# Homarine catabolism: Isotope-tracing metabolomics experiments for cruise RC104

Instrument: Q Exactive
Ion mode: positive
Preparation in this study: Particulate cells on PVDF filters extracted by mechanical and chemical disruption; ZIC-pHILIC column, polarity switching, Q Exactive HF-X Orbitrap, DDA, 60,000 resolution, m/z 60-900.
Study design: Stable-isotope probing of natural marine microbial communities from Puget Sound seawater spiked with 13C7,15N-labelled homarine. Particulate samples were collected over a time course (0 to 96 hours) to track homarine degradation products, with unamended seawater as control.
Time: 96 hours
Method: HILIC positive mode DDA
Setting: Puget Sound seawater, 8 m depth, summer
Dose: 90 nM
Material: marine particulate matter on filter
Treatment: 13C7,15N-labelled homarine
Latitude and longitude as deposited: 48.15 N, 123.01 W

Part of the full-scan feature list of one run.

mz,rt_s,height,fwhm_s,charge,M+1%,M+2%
288.1800,143,3.9e4,11,-,-,-
204.1359,143,3.9e4,5,-,-,-
169.0857,143,3.8e4,8,-,-,-
207.1014,143,3.8e4,8,-,-,-
149.0959,143,3.8e4,56,-,-,-
365.1953,143,3.8e4,9,-,-,-
107.0493,143,3.8e4,9,-,-,-
248.1488,143,3.7e4,14,-,-,-
313.1209,143,3.7e4,4,-,-,-
297.1689,143,3.7e4,7,-,-,-
396.2010,143,3.7e4,7,-,-,-
121.0648,143,3.7e4,15,-,-,-
277.1430,143,3.7e4,14,-,-,-
390.2116,143,3.6e4,8,-,-,-
316.1750,143,3.6e4,43,-,-,-
111.0442,143,3.6e4,7,-,-,-
165.0908,143,3.6e4,55,-,-,-
191.1064,143,3.5e4,7,-,-,-
240.1418,143,3.5e4,8,-,-,-
97.0651,143,3.4e4,56,-,-,-
177.0908,143,3.4e4,7,-,-,-
137.0959,143,3.4e4,7,-,-,-
225.1481,143,3.4e4,5,-,-,-
265.1429,143,3.3e4,9,-,-,-
260.1488,143,3.2e4,8,-,-,-
428.2121,143,3.2e4,5,-,-,-
442.2428,143,3.2e4,50,-,-,-
167.0701,143,3.2e4,7,-,-,-
344.2062,143,3.1e4,44,-,-,-
172.0965,143,3.1e4,27,-,-,-
293.1378,143,3.0e4,5,-,-,-
256.1651,143,2.9e4,8,-,-,-
328.1749,143,2.9e4,47,-,-,-
340.1594,143,2.9e4,15,-,-,-
368.1698,143,2.8e4,5,-,-,-
550.2853,143,2.8e4,24,-,-,-
346.2218,143,2.8e4,43,-,-,-
430.2065,143,2.8e4,8,-,-,-
143.0853,143,2.8e4,18,-,-,-
225.1118,143,2.7e4,8,-,-,-
242.1747,143,2.7e4,5,-,-,-
246.1566,143,2.6e4,9,-,-,-
344.1698,143,2.5e4,24,-,-,-
133.0647,143,2.5e4,49,-,-,-
578.3163,143,2.5e4,15,-,-,-
223.0962,143,2.5e4,61,-,-,-
288.1436,143,2.5e4,31,-,-,-
458.2376,143,2.4e4,41,-,-,-
294.1541,143,2.4e4,17,-,-,-
342.1906,143,2.3e4,52,-,-,-
136.0755,143,2.3e4,18,-,-,-
350.1736,143,2.3e4,11,-,-,-
224.2005,143,2.3e4,65,-,-,-
232.1540,143,2.3e4,19,-,-,-
447.2444,143,2.2e4,5,-,-,-
580.3325,143,2.2e4,7,-,-,-
358.2066,143,2.2e4,14,-,-,-
169.1009,143,2.2e4,9,-,-,-
423.2228,143,2.2e4,7,-,-,-
125.0597,143,2.1e4,41,-,-,-
264.1671,143,2.1e4,11,-,-,-
156.1017,143,2.1e4,33,-,-,-
263.1276,143,2.1e4,24,-,-,-
152.0704,143,2.0e4,14,-,-,-
212.1278,143,2.0e4,12,-,-,-
281.1378,143,2.0e4,11,-,-,-
434.2379,143,1.9e4,7,-,-,-
402.2119,143,1.9e4,15,-,-,-
450.2332,143,1.9e4,8,-,-,-
220.1176,143,1.8e4,17,-,-,-
386.2166,143,1.8e4,9,-,-,-
182.0809,143,1.8e4,9,-,-,-
388.2323,143,1.7e4,18,-,-,-
258.1332,143,1.6e4,9,-,-,-
308.1698,143,1.6e4,18,-,-,-
276.1437,143,1.5e4,12,-,-,-
242.1383,143,1.5e4,11,-,-,-
246.1332,144,6.2e4,7,-,-,-
670.3094,144,6.2e4,4,-,-,-
376.2324,144,5.4e4,7,-,-,-
382.1619,144,5.0e4,4,-,-,-
132.1018,144,5.0e4,11,-,-,-
326.2319,144,4.9e4,9,-,-,-
223.1074,144,4.6e4,5,-,-,-
342.1752,144,4.2e4,12,-,-,-
264.1073,144,4.1e4,10,-,-,-
324.2164,144,4.0e4,4,-,-,-
179.0812,144,3.7e4,13,-,-,-
460.2532,144,3.3e4,17,-,-,-
326.1440,144,3.2e4,4,-,-,-
446.2741,144,3.0e4,12,-,-,-
314.1801,144,2.9e4,7,-,-,-
360.2009,144,2.7e4,55,-,-,-
381.1902,144,2.6e4,8,-,-,-
228.1227,144,2.6e4,4,-,-,-
226.1435,144,2.5e4,7,-,-,-
276.1802,144,2.4e4,7,-,-,-
448.2168,144,2.4e4,5,-,-,-
198.1123,144,2.0e4,30,-,-,-
306.1541,144,1.9e4,15,-,-,-
144.1017,144,1.9e4,45,-,-,-
154.0860,144,1.8e4,18,-,-,-
318.1542,144,1.7e4,14,-,-,-
362.1804,144,1.4e4,15,-,-,-
206.1384,145,4.7e4,8,-,-,-
292.1385,145,4.6e4,29,-,-,-
395.1906,145,4.1e4,10,-,-,-
215.1275,145,4.1e4,11,-,-,-
170.1173,147,4.1e4,21,-,-,-
188.1279,147,2.5e4,15,-,-,-
268.1386,147,1.8e4,12,-,-,-
569.2997,147,1.3e4,7,-,-,-
315.3000,148,1.6e4,29,-,-,-
233.1856,148,1.5e4,13,-,-,-
142.1225,148,1.4e4,35,-,-,-
97.9916,150,2.9e4,44,-,-,-
165.0675,150,2.3e4,57,-,-,-
158.0810,150,2.1e4,148,-,-,-
124.0411,150,2.0e4,28,-,-,-
148.0965,150,1.8e4,16,-,-,-
88.0955,150,1.7e4,210,-,-,-
125.0378,151,2.1e4,50,-,-,-
433.1464,151,1.5e4,10,-,-,-
160.0966,151,1.2e4,101,-,-,-
156.9905,151,1.1e4,50,-,-,-
298.0963,154,3.7e4,31,-,-,-
228.1438,154,1.7e4,49,-,-,-
282.1418,154,1.1e4,12,-,-,-
182.0234,154,7.7e3,34,-,-,-
217.1067,156,3.3e4,15,-,-,-
86.0843,156,1.5e4,63,-,-,-
99.0920,156,1.4e4,117,-,-,-
87.0445,156,1.1e4,72,-,-,-
157.1698,156,8.9e3,78,-,-,-
166.0497,157,1.1e4,54,-,-,-
476.1789,157,9.5e3,22,-,-,-
151.0114,159,1.0e4,29,-,-,-
256.1750,159,9.7e3,54,-,-,-
260.1125,159,9.3e3,34,-,-,-
162.9975,159,8.0e3,26,-,-,-
168.0686,159,7.8e3,13,-,-,-
210.1333,160,2.3e4,60,-,-,-
166.0459,163,1.7e4,35,-,-,-
123.0804,163,1.2e4,22,-,-,-
175.0963,165,3.1e4,53,-,-,-
282.1192,166,1.6e4,53,-,-,-
233.9144,166,1.0e4,146,-,-,-
148.0391,166,7.8e3,16,-,-,-
103.0868,168,1.7e4,208,-,-,-
122.0063,168,9.6e3,84,-,-,-
89.0714,169,1.8e4,43,-,-,-
106.9718,169,9.4e3,139,-,-,-
99.1001,169,8.3e3,25,-,-,-
126.0774,169,8.1e3,22,-,-,-
220.1693,172,2.0e4,13,-,-,-
217.1067,172,1.8e4,26,-,-,-
128.0818,172,1.3e4,49,-,-,-
304.2477,173,7.9e3,9,-,-,-
216.0951,175,8.1e3,22,-,-,-
116.1264,176,9.3e3,196,-,-,-
96.0641,176,8.0e3,31,-,-,-
97.0400,178,5.4e4,34,-,-,-
84.0578,179,4.1e4,9,-,-,-
211.1073,179,8.6e3,9,-,-,-
142.0610,181,8.0e3,43,-,-,-
126.0774,181,7.8e3,46,-,-,-
112.0758,182,1.5e4,72,-,-,-
124.0413,184,1.3e4,27,-,-,-
84.0812,185,9.9e3,43,-,-,-
225.1205,187,1.6e4,56,-,-,-
127.0502,187,1.1e4,37,-,-,-
211.1073,188,1.1e4,9,-,-,-
84.0578,190,4.2e4,12,-,-,-
213.0940,190,8.3e3,61,-,-,-
215.0881,191,9.3e3,22,-,-,-
123.0805,193,1.1e4,31,-,-,-
474.1632,193,8.5e3,9,-,-,-
143.1541,194,1.7e4,98,-,-,-
400.2435,197,8.2e3,29,-,-,-
202.0820,198,5.3e4,28,-,-,-
279.1369,200,2.5e4,62,-,-,-
184.0715,200,1.3e4,23,-,-,-
342.1753,200,8.3e3,27,-,-,-
140.0816,201,1.8e4,31,-,-,-
217.1068,203,1.1e4,42,-,-,-
432.2222,204,8.2e3,75,-,-,-
137.1072,206,1.6e4,162,-,-,-
302.3047,206,7.8e3,16,-,-,-
217.1584,207,8.4e3,57,-,-,-
84.0579,209,4.6e4,17,-,-,-
87.0557,209,1.0e4,81,-,-,-
74.0606,212,2.5e4,43,-,-,-
279.0446,212,2.4e4,35,-,-,-
255.1310,212,1.0e4,51,-,-,-
134.0811,212,8.7e3,18,-,-,-
148.0391,212,8.2e3,16,-,-,-
257.0627,213,8.7e3,41,-,-,-
192.1228,215,1.0e4,79,-,-,-
118.0613,215,9.4e3,29,-,-,-
172.1329,215,7.8e3,23,-,-,-
234.1526,216,1.2e4,50,-,-,-
233.1856,216,1.0e4,47,-,-,-
150.0773,216,9.4e3,26,-,-,-
111.0554,217,1.7e4,44,-,-,-
157.0970,217,1.0e4,82,-,-,-
221.0951,219,3.7e4,41,-,-,-
212.0737,219,8.7e3,187,-,-,-
165.0675,222,1.7e4,99,-,-,-
223.1173,222,1.7e4,17,-,-,-
150.0547,222,9.3e3,29,-,-,-
84.0578,223,4.4e4,13,-,-,-
168.0653,223,2.0e4,26,-,-,-
144.0765,223,1.2e4,39,-,-,-
158.1538,223,8.3e3,140,-,-,-
141.0656,225,3.0e4,25,-,-,-
205.1068,226,8.4e3,28,-,-,-
178.0721,228,5.2e4,26,-,-,-
190.1264,228,2.1e4,45,-,-,-
310.1490,228,1.0e4,23,-,-,-
247.1107,228,9.5e3,72,-,-,-
121.0236,228,8.5e3,26,-,-,-
253.1059,229,6.4e4,32,1,21,-
193.0081,229,1.5e4,20,-,-,-
127.0753,229,9.3e3,28,-,-,-
142.0861,231,2.2e4,33,-,-,-
215.0886,231,8.7e3,16,-,-,-
126.0774,231,7.9e3,34,-,-,-
83.0560,232,2.5e4,42,-,-,-
215.1387,232,2.5e4,97,-,-,-
137.0586,232,2.2e4,32,-,-,-
84.0578,233,4.4e4,12,-,-,-
176.0915,233,2.5e4,23,-,-,-
98.0603,233,1.5e4,57,-,-,-
128.0463,233,1.3e4,31,-,-,-
254.1155,233,1.2e4,25,-,-,-
370.1854,233,1.1e4,58,-,-,-
255.1123,233,8.2e3,26,-,-,-
121.0886,233,8.0e3,52,-,-,-
125.0363,235,4.8e4,29,1,16,-
294.1442,235,2.1e4,47,-,-,-
127.0492,235,1.9e4,22,-,-,-
119.0604,235,1.9e4,26,-,-,-
146.0809,235,1.9e4,71,-,-,-
211.1050,235,1.4e4,44,-,-,-
389.1410,235,1.4e4,85,-,-,-
286.1756,235,1.3e4,45,-,-,-
316.1872,235,8.5e3,108,-,-,-
416.2270,235,7.9e3,58,-,-,-
290.1704,236,3.8e4,51,-,-,-
75.0559,236,1.7e4,205,-,-,-
139.0864,236,1.5e4,73,-,-,-
190.1201,236,1.0e4,13,-,-,-
165.0656,238,1.6e4,25,-,-,-
128.0706,238,1.3e4,116,-,-,-
254.1155,238,9.7e3,18,-,-,-
131.0564,238,7.8e3,35,-,-,-
253.1177,241,4.2e4,42,-,-,-
312.1524,241,1.0e4,73,-,-,-
145.0970,241,1.0e4,63,-,-,-
286.1280,241,8.4e3,64,-,-,-
246.0539,242,3.8e4,32,-,-,-
331.1969,242,2.0e4,51,-,-,-
195.1225,242,2.0e4,86,-,-,-
384.1857,242,1.6e4,88,-,-,-
126.0459,242,1.6e4,31,-,-,-
251.1056,242,1.3e4,51,-,-,-
291.1115,242,1.1e4,25,-,-,-
402.2338,242,7.8e3,67,-,-,-
161.1282,244,9.6e3,35,-,-,-
224.0584,244,9.4e3,26,-,-,-
62.9824,246,2.9e4,146,-,-,-
213.0941,246,8.3e3,31,-,-,-
156.9540,246,8.0e3,29,-,-,-
241.1154,248,1.5e4,53,-,-,-
361.2073,248,1.0e4,63,-,-,-
223.1073,249,3.2e4,40,-,-,-
248.1488,249,2.9e4,44,-,-,-
150.0773,249,8.9e3,26,-,-,-
144.0653,251,4.4e4,137,-,-,-
282.1419,251,2.4e4,79,-,-,-
220.1368,251,1.7e4,47,-,-,-
84.0578,252,4.3e4,12,-,-,-
215.0884,252,8.8e3,40,-,-,-
269.1161,252,7.8e3,25,-,-,-
320.1810,254,1.1e4,57,-,-,-
276.1338,255,1.2e4,32,-,-,-
138.0548,257,3.6e4,53,-,-,-
194.0670,257,2.8e4,28,-,-,-
250.1281,258,3.5e4,32,1,12,-
83.0657,258,2.5e4,83,-,-,-
226.1281,258,2.2e4,34,-,-,-
315.3000,258,1.6e4,97,-,-,-
265.1212,258,1.5e4,54,-,-,-
206.1020,258,1.4e4,52,-,-,-
272.1098,260,2.0e4,26,-,-,-
186.0758,260,1.6e4,40,-,-,-
209.1016,261,3.9e4,32,-,-,-
204.0864,261,3.7e4,34,-,-,-
199.1108,261,3.0e4,31,-,-,-
220.1176,261,2.7e4,39,-,-,-
176.0349,261,2.0e4,19,-,-,-
196.0966,261,1.4e4,35,-,-,-
170.0809,261,8.0e3,93,-,-,-
276.1073,263,1.8e4,42,-,-,-
708.5102,263,1.1e4,149,-,-,-
321.1650,263,9.8e3,41,-,-,-
202.2162,263,8.4e3,106,-,-,-
476.1790,264,1.7e4,44,-,-,-
213.0938,266,9.4e3,30,-,-,-
234.1332,267,2.6e4,60,-,-,-
188.9574,268,9.7e3,55,-,-,-
144.1381,270,5.4e4,22,-,-,-
89.0795,270,9.0e3,37,-,-,-
216.1227,270,8.2e3,76,-,-,-
126.0913,270,8.0e3,50,-,-,-
102.1280,270,7.7e3,70,-,-,-
83.1007,273,8.6e3,7,-,-,-
78.9562,274,1.6e4,143,-,-,-
144.9272,277,2.3e4,143,-,-,-
122.0063,279,8.4e3,55,-,-,-
115.0867,280,4.1e4,29,-,-,-
377.1449,280,1.4e4,51,-,-,-
137.0684,280,9.6e3,22,-,-,-
112.0619,282,1.4e4,25,-,-,-
99.0556,282,1.4e4,58,-,-,-
84.0578,283,4.4e4,10,-,-,-
280.1287,283,1.6e4,71,-,-,-
254.1599,283,1.2e4,73,-,-,-
216.0953,283,8.2e3,47,-,-,-
190.9570,285,9.1e3,55,-,-,-
209.1028,286,9.8e3,13,-,-,-
83.0561,289,2.0e4,33,-,-,-
188.0663,291,3.7e4,28,-,-,-
120.1019,293,1.0e4,23,-,-,-
140.1432,295,1.2e4,36,-,-,-
328.1384,296,1.0e4,27,-,-,-
269.1006,298,6.2e4,29,-,-,-
232.1539,298,3.6e4,41,-,-,-
356.1696,298,1.8e4,39,-,-,-
225.0291,298,1.2e4,48,-,-,-
174.1850,298,9.7e3,43,-,-,-
188.0373,298,9.6e3,23,-,-,-
84.0578,299,5.4e4,33,-,-,-
670.3089,299,1.1e4,31,-,-,-
200.1279,299,9.3e3,95,-,-,-
83.0748,299,8.4e3,159,-,-,-
327.1214,299,8.2e3,38,-,-,-
132.0556,299,7.8e3,185,-,-,-
277.9215,300,1.7e4,60,-,-,-
141.1132,302,2.3e4,64,-,-,-
136.4729,302,1.9e4,12,-,-,-
113.0711,302,1.1e4,155,-,-,-
154.1184,302,9.6e3,43,-,-,-
129.1022,303,1.8e4,35,-,-,-
168.0252,303,1.2e4,20,-,-,-
270.1081,303,8.5e3,30,-,-,-
216.0957,303,7.9e3,24,-,-,-
148.0964,305,1.2e4,15,-,-,-
211.1074,305,1.0e4,122,-,-,-
258.1080,306,1.0e4,43,-,-,-
126.0774,306,9.8e3,52,-,-,-
270.1038,306,8.5e3,38,-,-,-
316.1748,306,8.1e3,19,-,-,-
349.1435,308,4.4e4,30,-,-,-
139.0653,308,3.7e4,26,-,-,-
136.4732,308,3.0e4,9,-,-,-
165.0679,308,1.8e4,27,-,-,-
374.1927,308,1.7e4,23,-,-,-
300.1548,308,1.5e4,36,-,-,-
94.0403,308,1.3e4,20,-,-,-
60.0580,308,9.1e3,12,-,-,-
131.1624,308,8.8e3,55,-,-,-
214.0641,308,8.5e3,7,-,-,-
429.2599,308,8.1e3,17,-,-,-
160.0615,309,4.2e4,27,-,-,-
135.6518,309,3.3e4,26,-,-,-
177.0881,309,2.6e4,20,-,-,-
83.2570,309,8.8e3,41,-,-,-
87.0557,309,8.1e3,97,-,-,-
141.0593,309,7.9e3,14,-,-,-
216.0660,309,7.8e3,17,-,-,-
109.0510,311,2.0e4,29,-,-,-
158.0435,311,1.9e4,25,-,-,-
183.0843,311,1.6e4,32,-,-,-
473.3954,311,1.1e4,29,-,-,-
172.1522,311,1.0e4,56,-,-,-
229.1988,311,9.5e3,78,-,-,-
88.1125,311,8.6e3,60,-,-,-
271.1157,311,8.0e3,12,-,-,-
102.0665,311,7.8e3,65,-,-,-
135.9786,312,2.0e4,13,-,-,-
136.1452,312,1.9e4,20,-,-,-
256.2630,312,1.5e4,138,-,-,-
243.1369,312,1.0e4,22,-,-,-
304.2839,312,1.0e4,32,-,-,-
121.0886,312,1.0e4,32,-,-,-
213.0943,312,9.5e3,29,-,-,-
140.0686,312,8.8e3,23,-,-,-
354.3359,312,8.8e3,27,-,-,-
680.4787,312,8.7e3,72,-,-,-
